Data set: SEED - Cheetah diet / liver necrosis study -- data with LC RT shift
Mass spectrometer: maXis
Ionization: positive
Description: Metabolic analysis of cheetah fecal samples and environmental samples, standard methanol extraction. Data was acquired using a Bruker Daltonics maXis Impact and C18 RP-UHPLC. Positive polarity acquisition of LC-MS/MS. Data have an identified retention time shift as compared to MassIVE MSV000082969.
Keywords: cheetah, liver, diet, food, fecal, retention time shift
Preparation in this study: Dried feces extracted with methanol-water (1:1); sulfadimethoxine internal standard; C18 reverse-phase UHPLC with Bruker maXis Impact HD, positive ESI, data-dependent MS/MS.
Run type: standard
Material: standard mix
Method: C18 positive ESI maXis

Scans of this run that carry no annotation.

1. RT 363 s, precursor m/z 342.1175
184.112=4
212.107=9
240.070=7
258.078=7
268.096=100
269.100=20
270.104=2
276.090=10
280.066=8
281.067=3
286.107=4
294.103=5
298.075=8
305.080=3
314.087=9
316.087=9
319.099=5
328.102=15
329.102=3
333.111=6
334.098=14
335.101=2
342.117=11

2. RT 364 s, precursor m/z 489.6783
240.069=3
258.080=4
268.097=49
269.101=9
276.089=2
280.066=2
294.102=3
298.072=2
305.081=9
314.086=29
315.091=3
316.086=6
319.097=21
328.102=56
329.104=5
333.113=48
334.108=7
342.117=100
343.120=12
344.117=3
360.079=2
370.095=4
388.108=8
389.113=2
489.678=7

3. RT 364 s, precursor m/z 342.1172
116.969=2
145.001=4
163.011=3
184.112=7
212.107=7
240.073=10
258.082=6
268.097=100
269.100=16
270.107=4
276.090=13
280.066=9
286.101=3
294.097=4
298.074=7
305.080=7
306.079=3
314.087=15
316.086=11
319.093=7
324.054=3
328.099=14
333.114=7
334.098=13
335.102=2
342.121=6

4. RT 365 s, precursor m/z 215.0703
74.931=5
84.998=5
90.905=5
103.006=6
116.967=4
134.980=5
152.954=5
156.080=6
167.077=4
184.112=100
185.114=8
196.117=5
200.108=6
212.107=79
213.110=10

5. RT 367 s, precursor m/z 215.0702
74.932=27
84.960=67
116.969=34
131.929=58
184.113=100
212.104=78

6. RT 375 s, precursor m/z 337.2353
308.086=4
335.185=4
335.222=7
337.235=100

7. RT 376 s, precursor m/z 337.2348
127.036=5
160.924=6
337.235=100

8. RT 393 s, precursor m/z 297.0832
73.049=9
84.961=11
91.060=9
105.070=6
170.956=7
207.035=11
208.037=5
223.028=9
225.043=37
227.042=7
229.000=8
229.114=7
248.988=40
249.992=6
265.018=59
266.019=16
266.998=71
267.997=21
268.997=6
281.051=59
282.054=9
283.030=100
284.031=27
285.028=16

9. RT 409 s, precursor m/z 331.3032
85.047=25
88.075=73
101.042=25
106.087=28
131.089=22
150.978=33
190.986=24
268.301=22
286.316=26
312.328=100
313.328=36

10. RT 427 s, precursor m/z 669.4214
121.014=16
137.009=4
153.005=5
167.061=4
171.013=8
347.237=4
391.301=6
431.177=4
508.442=4
669.416=100

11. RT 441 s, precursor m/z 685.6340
121.014=38
137.009=43
139.007=5
153.003=40
155.017=12
171.015=51
172.012=7
222.149=5
295.280=6
353.285=100
354.287=46
355.281=9
359.277=9
359.785=8
360.281=13
360.783=8
361.282=6
368.283=11
368.784=7
369.283=8
370.290=7
373.291=12
391.305=81
392.309=36
393.305=13
394.312=5
407.300=7
408.302=8
411.093=9
523.408=5
625.591=9
643.586=66
644.591=56
645.589=18
646.582=5
685.631=9

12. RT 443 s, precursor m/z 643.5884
121.014=70
137.009=100
153.003=72
155.020=29
156.019=6
171.015=75
172.015=15
373.296=13
389.293=10
391.307=98
392.310=28
407.294=9
521.336=7
522.314=7
581.348=8
625.568=9
641.371=19
643.583=44

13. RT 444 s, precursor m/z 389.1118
149.046=23
167.057=12
182.145=5
185.130=11
194.133=8
203.139=8
206.122=5
207.031=36
208.033=7
212.144=12
214.123=5
215.134=9
221.151=9
223.065=42
224.066=8
224.136=7
225.043=100
226.043=16
227.043=9
233.142=9
242.148=15
267.000=8
281.051=25
283.028=11
285.013=8
299.062=31
300.060=8
301.061=6
341.272=7
350.276=8
350.777=8
359.281=21
359.786=6
368.285=12
369.252=5
386.294=5

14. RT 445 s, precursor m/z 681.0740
121.013=12
137.009=14
153.003=15
171.011=9
185.126=5
203.141=4
206.129=4
212.146=14
215.132=4
221.149=4
242.148=5
341.273=22
341.775=5
350.275=59
350.776=23
351.279=12
353.285=56
354.285=5
359.282=100
359.783=37
359.975=4
360.282=24
360.784=8
361.287=3
368.245=5
368.287=88
368.788=49
369.290=14
369.787=4
370.283=6
379.795=4
380.293=4
391.305=19
515.430=6
643.590=18
644.590=4

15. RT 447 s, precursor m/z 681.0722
121.013=11
137.007=12
153.005=6
155.021=8
171.013=20
185.130=5
203.139=9
212.145=14
221.149=11
224.133=8
233.138=5
242.144=10
341.274=14
341.770=9
342.273=7
350.279=51
350.779=40
351.283=5
353.284=52
354.286=9
359.281=100
359.783=55
360.282=21
368.287=97
368.788=50
369.291=19
369.790=9
370.283=7
370.787=5
373.295=5
377.293=6
391.307=19
515.924=14
625.582=5
643.583=17
644.592=6

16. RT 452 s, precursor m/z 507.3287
127.029=5
163.114=11
179.068=6
193.086=7
331.299=6
341.233=11
350.243=9
351.241=5
351.736=6
387.255=10
388.263=7
405.272=6
421.218=5
507.328=100

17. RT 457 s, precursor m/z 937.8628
123.040=7
178.999=16
180.985=5
197.012=21
198.993=7
213.006=6
229.003=16
232.996=5
435.271=12
449.294=6
450.295=6
937.860=100

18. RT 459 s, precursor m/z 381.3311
111.040=6
113.017=7
127.036=11
129.047=19
145.042=13
293.136=6
341.267=6
347.281=5
363.319=15
365.289=6
373.297=5
381.330=100

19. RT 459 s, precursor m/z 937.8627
178.999=17
180.979=5
194.998=16
196.978=6
197.017=11
213.005=9
214.987=9
229.001=13
230.001=6
378.754=5
435.286=7
449.294=6
937.860=100

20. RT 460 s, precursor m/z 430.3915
156.996=4
164.983=3
179.002=5
180.980=7
194.995=9
197.013=8
213.007=9
229.005=7
247.012=3
249.082=4
265.075=4
267.088=3
311.294=100
312.297=26
313.296=6
371.160=5
413.274=12
415.274=4
430.388=10

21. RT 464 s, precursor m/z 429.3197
95.016=2
123.046=2
157.000=2
164.988=2
179.004=3
196.973=2
210.994=2
213.003=2
229.001=2
311.293=17
312.302=5
372.160=2
413.277=6
429.318=100

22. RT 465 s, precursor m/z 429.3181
123.040=5
157.001=3
164.984=4
179.003=3
194.995=4
213.007=5
214.986=3
229.001=8
311.295=20
312.294=6
413.272=11
429.319=100

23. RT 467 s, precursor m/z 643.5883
75.027=5
118.996=6
121.014=81
122.012=6
123.007=5
137.009=89
138.008=9
139.005=11
139.029=5
153.003=83
154.002=9
155.018=31
156.022=6
157.014=4
171.015=100
172.014=15
173.011=4
314.256=3
323.260=3
373.293=14
374.309=3
391.306=94
392.308=22
393.309=8
394.306=3
407.293=4
581.339=4
582.344=3
625.575=11
626.582=7
641.305=4
641.350=10
643.585=41

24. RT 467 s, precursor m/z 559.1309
80.949=4
157.017=3
223.061=3
224.068=3
237.115=4
267.998=3
283.272=3
301.060=4
357.063=8
559.131=100

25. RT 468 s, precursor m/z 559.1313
73.049=3
74.046=2
147.118=2
195.099=2
223.070=5
225.060=2
285.009=3
287.006=3
357.071=4
556.319=2
559.131=100

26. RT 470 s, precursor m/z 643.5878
80.948=2
118.998=4
121.014=74
122.013=8
123.008=3
137.008=100
138.011=9
139.006=8
153.003=72
154.005=8
155.019=35
156.996=3
157.017=5
157.998=3
171.014=79
172.015=9
173.012=8
373.297=18
374.296=7
375.295=7
389.297=2
391.307=63
392.309=25
393.308=10
407.301=8
625.581=9
626.585=3
641.370=9
641.485=2
643.587=50

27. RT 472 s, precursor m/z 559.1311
123.041=1
223.064=2
224.058=1
225.057=1
226.045=2
267.001=1
268.992=1
270.000=1
287.014=1
299.063=1
300.065=2
301.060=3
302.062=1
357.066=3
358.075=1
373.096=1
374.096=1
559.130=100

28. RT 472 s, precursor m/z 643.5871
118.998=6
121.013=82
122.015=15
123.010=8
137.009=100
138.008=9
139.003=9
153.003=74
154.004=8
155.018=37
171.014=99
172.016=20
173.011=6
253.107=3
373.297=16
374.295=4
389.281=4
391.308=95
392.308=26
393.305=7
407.298=8
408.301=3
461.306=4
581.340=5
625.570=11
626.575=7
641.369=20
643.586=60

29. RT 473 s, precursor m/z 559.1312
223.065=3
224.065=3
225.062=5
226.044=1
227.044=2
267.124=1
283.057=1
285.009=1
287.006=2
300.062=1
355.067=2
356.068=3
357.065=4
559.130=100

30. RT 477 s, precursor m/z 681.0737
121.012=19
137.009=17
153.003=12
155.018=7
171.014=18
194.133=3
203.141=3
212.146=10
221.146=6
233.144=3
242.146=8
341.269=13
341.773=5
342.270=3
350.278=34
350.780=13
351.275=6
353.284=100
354.290=16
359.281=65
359.783=37
360.282=14
360.779=5
368.286=79
368.787=33
369.290=15
369.788=6
370.278=5
370.785=4
373.296=5
377.286=3
391.307=28
515.418=5
515.929=5
643.586=27
644.596=4

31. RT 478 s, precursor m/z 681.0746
121.014=14
137.008=13
153.003=13
155.020=6
171.013=13
203.141=3
212.146=3
221.150=6
233.140=3
242.143=3
341.273=8
341.770=4
342.268=3
350.276=29
350.778=16
351.278=8
351.781=3
353.284=100
354.288=17
355.290=2
359.282=55
359.784=27
360.284=9
360.781=4
368.287=56
368.788=21
369.290=13
369.789=3
373.297=4
391.307=22
515.422=4
515.920=2
643.587=21
644.586=3

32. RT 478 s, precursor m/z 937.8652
152.129=3
164.983=4
179.002=5
180.979=4
194.996=10
196.971=4
197.008=7
198.013=5
210.993=6
211.993=3
213.009=5
214.007=2
214.984=5
229.003=12
230.002=3
231.015=3
247.013=2
249.013=3
435.278=3
436.278=4
437.276=3
449.297=5
450.294=3
451.295=3
937.862=100

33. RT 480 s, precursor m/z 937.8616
164.986=2
179.001=13
180.980=4
194.996=12
195.997=3
197.011=10
198.991=4
210.993=7
213.006=14
214.985=4
229.002=18
230.001=6
247.013=3
435.275=12
436.285=5
449.298=8
451.288=3
937.861=100

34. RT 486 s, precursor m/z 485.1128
167.062=2
181.083=3
223.065=2
224.061=2
225.039=2
227.044=2
281.054=2
282.060=2
287.003=2
299.063=3
301.062=5
485.113=100

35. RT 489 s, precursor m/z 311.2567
81.070=66
95.087=43
99.066=56
111.061=41
117.073=100

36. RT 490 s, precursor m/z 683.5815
121.014=23
122.015=2
137.009=26
138.009=3
153.004=22
155.019=9
171.014=27
203.140=2
212.145=2
221.151=2
242.146=2
341.271=4
350.275=14
350.780=5
351.278=3
353.284=100
354.285=29
355.284=6
359.281=20
359.781=10
360.286=6
360.779=2
368.288=22
368.787=15
369.289=6
369.784=2
373.294=5
391.307=41
392.307=11
393.310=4
407.301=3
625.581=3
643.590=38
644.588=12
645.594=3

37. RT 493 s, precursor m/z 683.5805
121.014=17
137.008=19
153.004=13
155.019=6
171.015=20
212.143=3
341.273=4
350.276=8
350.777=5
353.284=100
354.288=26
355.286=8
359.280=17
359.783=8
360.281=4
368.286=16
368.786=6
369.285=5
373.294=7
391.305=31
392.307=9
407.301=4
625.583=4
643.587=30
644.588=12
645.582=3

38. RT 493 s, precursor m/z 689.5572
121.014=53
122.014=16
137.009=69
138.008=13
153.004=40
154.003=20
155.017=19
171.015=51
172.014=13
266.999=19
313.288=18
331.303=40
349.307=13
353.284=12
354.283=15
366.772=11
367.266=17
373.297=22
374.299=23
375.298=11
388.230=13
391.306=63
392.309=71
393.307=34
403.233=15
522.913=13
523.912=23
524.413=12
524.917=12
525.413=11
626.575=14
643.586=13
644.588=100
645.595=28
646.590=11
686.635=12

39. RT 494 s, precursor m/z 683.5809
121.014=15
137.008=22
153.003=15
155.019=7
171.014=19
221.151=2
341.270=3
350.278=6
350.777=4
351.281=3
353.284=100
354.287=25
355.286=4
359.281=14
359.782=7
360.282=3
368.286=10
368.790=7
369.289=3
373.295=4
389.290=2
391.306=31
392.308=9
393.309=3
625.578=3
626.574=2
643.587=32
644.594=9
645.592=3

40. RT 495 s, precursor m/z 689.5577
121.013=37
122.016=10
137.009=62
138.010=16
139.007=17
153.004=43
154.006=13
155.020=21
171.014=99
172.018=16
173.014=12
181.051=13
223.093=11
267.001=27
268.998=11
295.279=11
313.290=27
331.303=57
332.307=16
353.284=14
354.289=19
355.282=14
366.771=14
391.308=59
392.307=73
393.306=37
523.411=24
523.911=16
524.416=19
524.914=22
525.410=16
626.580=14
643.589=17
644.590=100
645.590=38
686.629=19
